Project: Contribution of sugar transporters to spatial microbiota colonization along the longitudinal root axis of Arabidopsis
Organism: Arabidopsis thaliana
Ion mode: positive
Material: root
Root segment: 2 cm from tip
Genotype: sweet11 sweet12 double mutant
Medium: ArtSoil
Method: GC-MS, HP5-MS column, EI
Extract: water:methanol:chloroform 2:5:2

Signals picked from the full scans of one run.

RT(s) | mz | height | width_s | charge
774 | 224.0 | 1.6e3 | 2 | -
774 | 128.0 | 5.4e3 | 2 | -
774 | 85.0 | 3.2e3 | 2 | -
774 | 232.1 | 2.0e3 | 2 | -
774 | 109.0 | 2.0e3 | 2 | -
774 | 255.0 | 1.7e3 | 2 | -
774 | 216.0 | 1.6e3 | 1 | -
774 | 183.0 | 1.4e3 | 2 | -
774 | 211.0 | 1.3e3 | 2 | -
774 | 110.0 | 1.5e3 | 3 | -
775 | 165.0 | 2.4e3 | 2 | -
775 | 205.0 | 1.7e3 | 2 | -
775 | 129.0 | 4.5e3 | 2 | -
775 | 203.0 | 1.3e3 | 3 | -
775 | 221.1 | 5.5e3 | 2 | 1
775 | 261.1 | 2.2e3 | 2 | -
775 | 288.0 | 1.3e3 | 1 | 1
775 | 275.1 | 7.8e3 | 2 | 1
775 | 146.1 | 2.9e3 | 10 | -
775 | 171.0 | 1.8e3 | 2 | -
775 | 244.0 | 1.7e3 | 2 | -
775 | 272.0 | 1.6e3 | 2 | -
777 | 348.1 | 1.5e3 | 2 | -
777 | 83.1 | 3.3e3 | 2 | -
777 | 96.0 | 2.2e3 | 3 | -
777 | 95.0 | 2.1e3 | 2 | -
778 | 231.1 | 3.2e3 | 2 | -
778 | 123.1 | 2.9e3 | 2 | -
778 | 102.0 | 2.5e3 | 2 | -
778 | 180.1 | 2.2e3 | 2 | -
778 | 105.0 | 2.1e3 | 3 | -
778 | 82.0 | 2.0e3 | 2 | -
778 | 81.0 | 1.9e3 | 3 | -
778 | 138.1 | 1.8e3 | 2 | -
778 | 305.1 | 1.8e3 | 2 | -
778 | 277.1 | 7.9e3 | 2 | -
778 | 189.1 | 7.1e3 | 2 | -
778 | 321.1 | 6.6e3 | 2 | 1
778 | 161.0 | 3.5e3 | 2 | -
778 | 362.2 | 2.7e3 | 2 | 1
778 | 137.1 | 2.7e3 | 2 | -
778 | 190.0 | 1.7e3 | 2 | -
778 | 293.1 | 1.7e3 | 2 | -
778 | 259.0 | 1.6e3 | 4 | -
778 | 125.0 | 1.5e3 | 2 | -
778 | 274.1 | 1.4e3 | 2 | -
778 | 156.1 | 8.3e3 | 2 | -
778 | 230.1 | 3.2e3 | 2 | -
778 | 179.1 | 2.4e3 | 2 | -
778 | 111.1 | 1.9e3 | 2 | -
778 | 109.0 | 1.7e3 | 2 | -
778 | 258.1 | 1.7e3 | 2 | -
778 | 143.0 | 1.5e3 | 3 | -
778 | 233.0 | 1.4e3 | 3 | -
778 | 162.0 | 1.4e3 | 2 | -
778 | 394.1 | 1.3e3 | 2 | -
778 | 144.0 | 1.3e3 | 2 | -
778 | 151.0 | 1.4e3 | 3 | -
779 | 232.0 | 2.0e3 | 3 | -
779 | 245.1 | 1.7e3 | 2 | -
779 | 257.1 | 2.2e3 | 2 | -
779 | 345.1 | 6.2e3 | 1 | 1
779 | 255.1 | 5.4e3 | 2 | -
779 | 360.1 | 1.8e3 | 2 | -
779 | 256.0 | 1.7e3 | 1 | -
780 | 307.1 | 1.9e3 | 2 | 1
781 | 319.1 | 1.8e3 | 2 | -
781 | 100.1 | 7.0e3 | 2 | -
781 | 113.0 | 2.2e3 | 2 | -
781 | 86.0 | 1.5e3 | 5 | -
782 | 114.0 | 1.5e3 | 2 | -
782 | 191.0 | 6.4e3 | 1 | 1
782 | 101.0 | 1.6e3 | 3 | -
782 | 142.0 | 1.3e3 | 2 | -
782 | 333.2 | 6.9e3 | 2 | 1
782 | 129.0 | 5.1e3 | 2 | -
782 | 189.0 | 5.1e3 | 1 | 1
782 | 143.0 | 2.5e3 | 2 | -
782 | 243.1 | 2.3e3 | 3 | -
782 | 161.0 | 1.8e3 | 1 | -
782 | 171.0 | 1.5e3 | 2 | -
783 | 260.1 | 3.3e3 | 2 | -
783 | 157.0 | 2.1e3 | 4 | -
783 | 146.1 | 2.0e3 | 3 | -
784 | 242.2 | 7.2e3 | 2 | -
784 | 70.0 | 2.6e3 | 2 | -
784 | 369.1 | 1.8e3 | 2 | 1
784 | 207.0 | 5.1e3 | 2 | -
784 | 295.0 | 3.1e3 | 2 | -
784 | 281.0 | 2.5e3 | 2 | 1
784 | 341.0 | 1.7e3 | 1 | -
785 | 221.1 | 8.4e3 | 2 | 1
785 | 208.0 | 1.6e3 | 2 | -
785 | 296.0 | 1.4e3 | 1 | -
785 | 319.1 | 2.2e3 | 2 | 1
785 | 156.0 | 2.5e3 | 4 | -
785 | 173.0 | 2.0e3 | 3 | -
788 | 197.1 | 3.0e3 | 6 | 1
788 | 212.1 | 1.6e3 | 7 | -
791 | 416.1 | 1.7e3 | 2 | 1
791 | 430.2 | 1.4e3 | 2 | 1
792 | 146.0 | 1.9e3 | 9 | -
793 | 299.0 | 2.9e3 | 2 | 1
795 | 134.0 | 3.8e3 | 3 | -
795 | 175.0 | 3.4e3 | 2 | -
795 | 145.0 | 2.4e3 | 2 | -
795 | 246.0 | 1.4e3 | 2 | -
795 | 154.0 | 1.4e3 | 3 | -
795 | 173.0 | 1.4e3 | 3 | -
795 | 190.1 | 1.0e4 | 2 | -
795 | 216.1 | 8.0e3 | 1 | -
795 | 116.0 | 5.2e3 | 2 | -
795 | 188.0 | 5.1e3 | 2 | -
795 | 72.1 | 4.6e3 | 2 | -
795 | 291.1 | 4.5e3 | 2 | -
795 | 305.1 | 4.5e3 | 2 | -
795 | 230.1 | 4.2e3 | 2 | -
795 | 139.0 | 3.3e3 | 2 | -
795 | 132.0 | 3.3e3 | 2 | -
795 | 211.1 | 3.1e3 | 2 | -
795 | 304.1 | 3.0e3 | 2 | -
795 | 345.2 | 3.0e3 | 2 | -
795 | 329.1 | 2.6e3 | 2 | -
795 | 177.0 | 2.4e3 | 2 | -
795 | 161.0 | 2.3e3 | 2 | -
795 | 200.0 | 2.3e3 | 2 | -
795 | 159.0 | 1.8e3 | 2 | -
795 | 331.1 | 1.7e3 | 2 | -
795 | 419.2 | 1.7e3 | 2 | 1
795 | 214.0 | 1.6e3 | 2 | -
795 | 114.0 | 1.6e3 | 2 | -
795 | 434.1 | 1.6e3 | 1 | 1
795 | 84.0 | 1.6e3 | 4 | -
795 | 271.1 | 1.5e3 | 2 | -
795 | 170.0 | 1.5e3 | 2 | -
795 | 99.0 | 1.4e3 | 4 | -
795 | 112.0 | 1.4e3 | 2 | -
795 | 151.0 | 1.3e3 | 2 | -
795 | 330.0 | 1.3e3 | 1 | -
795 | 346.1 | 1.3e3 | 2 | -
795 | 126.0 | 6.8e3 | 2 | -
795 | 333.1 | 6.2e3 | 2 | -
795 | 306.1 | 5.2e3 | 2 | -
795 | 422.2 | 5.1e3 | 2 | 1
795 | 89.0 | 4.2e3 | 2 | -
795 | 100.0 | 4.1e3 | 2 | -
795 | 344.1 | 3.8e3 | 2 | -
795 | 115.0 | 3.5e3 | 2 | -
795 | 113.0 | 3.5e3 | 2 | -
795 | 143.0 | 3.3e3 | 2 | -
795 | 158.0 | 3.1e3 | 2 | -
795 | 334.1 | 3.0e3 | 2 | -
795 | 135.0 | 2.7e3 | 2 | 1
795 | 163.0 | 2.7e3 | 2 | -
795 | 102.1 | 2.4e3 | 2 | -
795 | 231.1 | 2.1e3 | 2 | -
795 | 395.1 | 2.0e3 | 2 | -
795 | 202.1 | 2.0e3 | 2 | -
795 | 172.0 | 1.9e3 | 3 | -
795 | 201.0 | 1.9e3 | 2 | -
795 | 142.0 | 1.8e3 | 2 | -
795 | 87.0 | 1.7e3 | 3 | -
795 | 260.0 | 1.4e3 | 2 | -
795 | 141.0 | 1.3e3 | 2 | -
796 | 101.0 | 6.1e3 | 2 | -
796 | 171.0 | 3.7e3 | 2 | -
796 | 301.1 | 2.1e3 | 2 | -
796 | 292.1 | 2.0e3 | 2 | -
796 | 160.0 | 1.8e3 | 3 | -
796 | 81.0 | 1.7e3 | 2 | -
796 | 293.1 | 1.4e3 | 2 | -
796 | 146.1 | 4.5e3 | 2 | -
796 | 215.1 | 1.4e3 | 2 | -
796 | 186.0 | 7.7e3 | 2 | 1
797 | 174.1 | 4.1e3 | 2 | -
797 | 85.0 | 2.0e3 | 5 | -
797 | 71.0 | 1.9e3 | 5 | -
798 | 257.1 | 2.0e3 | 2 | -
802 | 271.2 | 3.3e3 | 2 | 1
803 | 295.0 | 2.0e3 | 2 | 1
805 | 217.0 | 4.4e3 | 3 | -
805 | 319.1 | 1.3e3 | 2 | -
805 | 205.1 | 5.1e3 | 2 | 1
805 | 189.0 | 1.6e3 | 3 | -
805 | 394.1 | 1.5e3 | 2 | -
805 | 88.0 | 1.6e3 | 2 | -
806 | 116.1 | 9.0e3 | 2 | -
806 | 161.0 | 3.9e3 | 2 | -
806 | 104.0 | 1.8e3 | 2 | -
806 | 345.1 | 1.8e3 | 1 | -
806 | 146.1 | 2.7e3 | 6 | -
806 | 243.0 | 1.6e3 | 2 | -
809 | 259.1 | 9.9e3 | 2 | 1
809 | 349.1 | 6.9e3 | 3 | 1
809 | 231.1 | 5.4e3 | 4 | -
810 | 174.0 | 2.2e3 | 2 | -
810 | 111.0 | 1.6e3 | 2 | -
810 | 341.1 | 7.9e3 | 2 | 1
810 | 188.0 | 6.2e3 | 2 | -
810 | 187.1 | 5.1e3 | 2 | -
810 | 99.0 | 4.6e3 | 2 | -
810 | 141.0 | 2.4e3 | 2 | -
810 | 214.0 | 1.8e3 | 2 | -
810 | 197.9 | 1.7e3 | 2 | -
811 | 242.1 | 1.6e3 | 2 | -
811 | 226.0 | 1.4e3 | 6 | -
811 | 320.1 | 3.6e3 | 2 | -
811 | 307.1 | 1.0e4 | 2 | 1
811 | 221.1 | 5.9e3 | 2 | -
811 | 277.1 | 2.5e3 | 2 | -
811 | 430.1 | 1.3e3 | 2 | -
811 | 117.0 | 1.1e4 | 3 | -
811 | 319.1 | 1.0e4 | 2 | -
811 | 189.0 | 9.8e3 | 2 | -
811 | 191.0 | 6.5e3 | 2 | -
811 | 305.1 | 4.4e3 | 2 | -
811 | 393.2 | 3.9e3 | 2 | -
811 | 511.2 | 3.4e3 | 2 | 1
811 | 306.1 | 3.0e3 | 2 | -
811 | 321.1 | 2.0e3 | 2 | -
811 | 322.1 | 3.0e3 | 2 | 1
811 | 421.1 | 1.9e3 | 2 | 1
811 | 379.1 | 1.4e3 | 2 | 1
811 | 266.0 | 2.2e3 | 2 | -
811 | 192.9 | 2.0e3 | 2 | -
812 | 373.1 | 3.8e3 | 2 | 1
812 | 225.0 | 2.6e3 | 2 | -
812 | 194.9 | 1.4e3 | 2 | -
812 | 282.9 | 1.4e3 | 2 | -
812 | 445.2 | 9.5e3 | 1 | 1
812 | 101.0 | 9.4e3 | 4 | -
812 | 211.0 | 8.8e3 | 2 | -
812 | 370.1 | 8.6e3 | 2 | 1
812 | 387.1 | 5.7e3 | 2 | 1
812 | 256.1 | 5.5e3 | 2 | -
812 | 241.0 | 3.5e3 | 2 | -
812 | 314.1 | 3.0e3 | 2 | -
812 | 389.1 | 2.9e3 | 1 | 1
812 | 285.0 | 2.4e3 | 2 | 1
812 | 313.0 | 1.4e3 | 2 | -
812 | 208.9 | 1.3e3 | 3 | -
812 | 328.1 | 3.8e3 | 2 | -
812 | 298.1 | 1.7e3 | 2 | -
813 | 96.0 | 1.4e3 | 3 | -
813 | 276.0 | 1.3e3 | 2 | -
813 | 83.0 | 8.7e3 | 2 | -
813 | 144.0 | 6.3e3 | 2 | -
813 | 174.0 | 4.5e3 | 2 | -
813 | 102.0 | 4.4e3 | 2 | -
813 | 202.0 | 4.1e3 | 2 | -
813 | 167.0 | 3.5e3 | 2 | -
813 | 162.0 | 2.4e3 | 2 | -
813 | 160.0 | 2.1e3 | 2 | -
813 | 186.0 | 2.1e3 | 2 | -
813 | 82.0 | 1.9e3 | 2 | -
813 | 185.0 | 1.7e3 | 2 | -
813 | 167.9 | 1.6e3 | 2 | -
814 | 127.0 | 1.0e4 | 141 | -
814 | 146.1 | 1.0e4 | 2 | -
814 | 344.2 | 1.0e4 | 2 | -
814 | 272.1 | 9.2e3 | 2 | -
814 | 140.0 | 8.3e3 | 2 | -
814 | 258.1 | 8.2e3 | 2 | -
814 | 173.1 | 8.1e3 | 2 | -
814 | 84.0 | 8.0e3 | 2 | -
814 | 154.1 | 8.0e3 | 1 | -
814 | 231.1 | 7.5e3 | 2 | -
814 | 113.0 | 7.4e3 | 2 | -
814 | 172.0 | 7.3e3 | 2 | -
814 | 112.0 | 6.5e3 | 2 | -
814 | 291.1 | 6.4e3 | 2 | -
814 | 134.0 | 5.6e3 | 3 | -
814 | 86.0 | 3.9e3 | 2 | -
814 | 183.0 | 3.7e3 | 2 | -
814 | 98.0 | 3.4e3 | 2 | -
814 | 85.0 | 3.4e3 | 2 | -
814 | 259.1 | 3.4e3 | 2 | -
814 | 213.0 | 3.3e3 | 2 | -
814 | 141.0 | 3.2e3 | 2 | -
814 | 153.0 | 3.0e3 | 2 | -
814 | 70.0 | 3.0e3 | 2 | -
814 | 200.0 | 2.9e3 | 2 | -
814 | 119.0 | 2.7e3 | 5 | -
814 | 135.0 | 2.6e3 | 4 | -
814 | 118.0 | 2.6e3 | 2 | -
814 | 190.0 | 2.5e3 | 2 | -
814 | 214.0 | 2.5e3 | 2 | -
814 | 329.1 | 2.5e3 | 2 | -
814 | 90.0 | 2.3e3 | 2 | -
814 | 87.0 | 2.2e3 | 3 | -
814 | 255.0 | 2.0e3 | 3 | -
814 | 105.0 | 1.8e3 | 7 | -
814 | 222.0 | 1.7e3 | 2 | -
814 | 184.0 | 1.7e3 | 4 | -
814 | 161.0 | 1.6e3 | 2 | -
814 | 240.0 | 1.5e3 | 2 | -
814 | 151.0 | 1.4e3 | 5 | -
814 | 111.0 | 1.4e3 | 3 | -
814 | 260.0 | 1.3e3 | 3 | -
814 | 110.0 | 1.3e3 | 3 | -
814 | 345.1 | 4.5e3 | 2 | -
814 | 220.1 | 4.3e3 | 2 | -
814 | 61.0 | 4.3e3 | 2 | -
814 | 143.0 | 4.2e3 | 2 | -
814 | 215.0 | 2.2e3 | 2 | -
814 | 212.0 | 2.0e3 | 3 | -
814 | 271.1 | 1.8e3 | 2 | -
814 | 239.0 | 1.7e3 | 2 | -
814 | 175.0 | 1.6e3 | 2 | -
814 | 187.0 | 1.6e3 | 2 | -
814 | 81.0 | 1.6e3 | 3 | -
814 | 304.1 | 1.5e3 | 2 | -
814 | 201.0 | 1.4e3 | 2 | -
814 | 163.0 | 2.6e3 | 5 | -
814 | 89.0 | 2.4e3 | 6 | -
814 | 317.1 | 2.0e3 | 4 | -
814 | 191.0 | 8.6e3 | 2 | 1
814 | 169.0 | 3.0e3 | 2 | -
815 | 305.1 | 7.4e3 | 1 | 1
815 | 318.0 | 1.6e3 | 2 | -
815 | 346.1 | 2.4e3 | 3 | -
815 | 331.1 | 3.1e3 | 4 | -
815 | 253.0 | 7.3e3 | 2 | 1
817 | 205.0 | 4.6e3 | 2 | -
817 | 333.1 | 4.5e3 | 2 | 1
817 | 277.1 | 2.8e3 | 2 | -
817 | 307.1 | 4.8e3 | 2 | 1
819 | 113.0 | 1.9e3 | 2 | -
819 | 85.1 | 4.8e3 | 2 | -
820 | 71.1 | 5.6e3 | 2 | -
821 | 201.1 | 4.8e3 | 1 | 1
821 | 199.0 | 1.4e3 | 2 | -
821 | 317.1 | 6.7e3 | 2 | 1
821 | 152.0 | 2.6e3 | 2 | -
821 | 140.0 | 1.9e3 | 2 | -
821 | 192.9 | 1.4e3 | 2 | -
821 | 221.0 | 4.9e3 | 2 | 1
821 | 251.1 | 3.0e3 | 2 | -
821 | 104.0 | 1.5e3 | 2 | -
821 | 111.0 | 1.5e3 | 3 | -
821 | 185.0 | 1.3e3 | 2 | -
821 | 310.0 | 1.3e3 | 2 | 1
821 | 247.1 | 3.4e3 | 2 | 1
821 | 97.0 | 2.5e3 | 4 | -
821 | 220.0 | 1.4e3 | 3 | -
822 | 257.1 | 3.7e3 | 3 | 1
822 | 188.0 | 3.7e3 | 2 | -
822 | 299.0 | 4.6e3 | 2 | 1
822 | 174.0 | 1.4e3 | 4 | -
824 | 276.0 | 2.2e3 | 2 | -
825 | 205.1 | 3.5e3 | 2 | -
825 | 333.1 | 3.1e3 | 2 | -
825 | 217.1 | 9.7e3 | 2 | -
825 | 189.0 | 3.3e3 | 3 | -
825 | 204.0 | 2.6e3 | 2 | -
825 | 277.1 | 2.6e3 | 2 | -
825 | 103.0 | 6.3e3 | 5 | -
825 | 307.1 | 3.3e3 | 2 | 1
825 | 305.1 | 3.2e3 | 2 | -
829 | 93.0 | 1.0e4 | 2 | -
829 | 94.0 | 6.9e3 | 2 | -
829 | 65.0 | 6.7e3 | 2 | -
829 | 119.0 | 4.6e3 | 2 | -
829 | 92.0 | 2.7e3 | 2 | -
829 | 63.0 | 1.4e3 | 3 | -
829 | 107.0 | 5.3e3 | 2 | 1
830 | 103.0 | 5.4e3 | 3 | -
830 | 82.0 | 1.7e3 | 2 | -
830 | 173.0 | 1.3e3 | 2 | -
831 | 128.1 | 9.4e3 | 2 | -
831 | 258.1 | 5.0e3 | 2 | 1
831 | 129.0 | 3.1e3 | 2 | -
831 | 115.0 | 2.4e3 | 3 | -
831 | 218.0 | 2.3e3 | 2 | -
831 | 186.0 | 1.6e3 | 2 | -
831 | 219.1 | 1.5e3 | 2 | -
831 | 154.0 | 1.4e3 | 2 | -
831 | 244.1 | 8.6e3 | 2 | 1
831 | 172.1 | 3.2e3 | 2 | -
831 | 392.1 | 2.7e3 | 3 | 1
831 | 302.1 | 2.2e3 | 3 | 1
831 | 156.0 | 2.1e3 | 2 | -
832 | 255.0 | 1.5e3 | 2 | -
833 | 429.1 | 2.9e3 | 2 | 1
833 | 221.0 | 2.0e3 | 3 | -
833 | 280.9 | 1.5e3 | 3 | -
833 | 355.0 | 1.8e3 | 2 | -
833 | 341.0 | 1.4e3 | 3 | -
834 | 209.0 | 1.4e3 | 3 | -
835 | 118.1 | 3.3e3 | 3 | -
835 | 224.1 | 1.8e3 | 2 | -
835 | 357.1 | 3.3e3 | 2 | 1
835 | 227.0 | 2.4e3 | 2 | -
835 | 299.0 | 4.3e3 | 2 | 1
835 | 315.1 | 2.0e3 | 2 | 1
835 | 210.9 | 1.5e3 | 2 | -
836 | 387.1 | 1.9e3 | 2 | -
838 | 193.0 | 2.5e3 | 2 | -
838 | 199.0 | 2.5e3 | 4 | -
838 | 142.1 | 4.2e3 | 3 | -
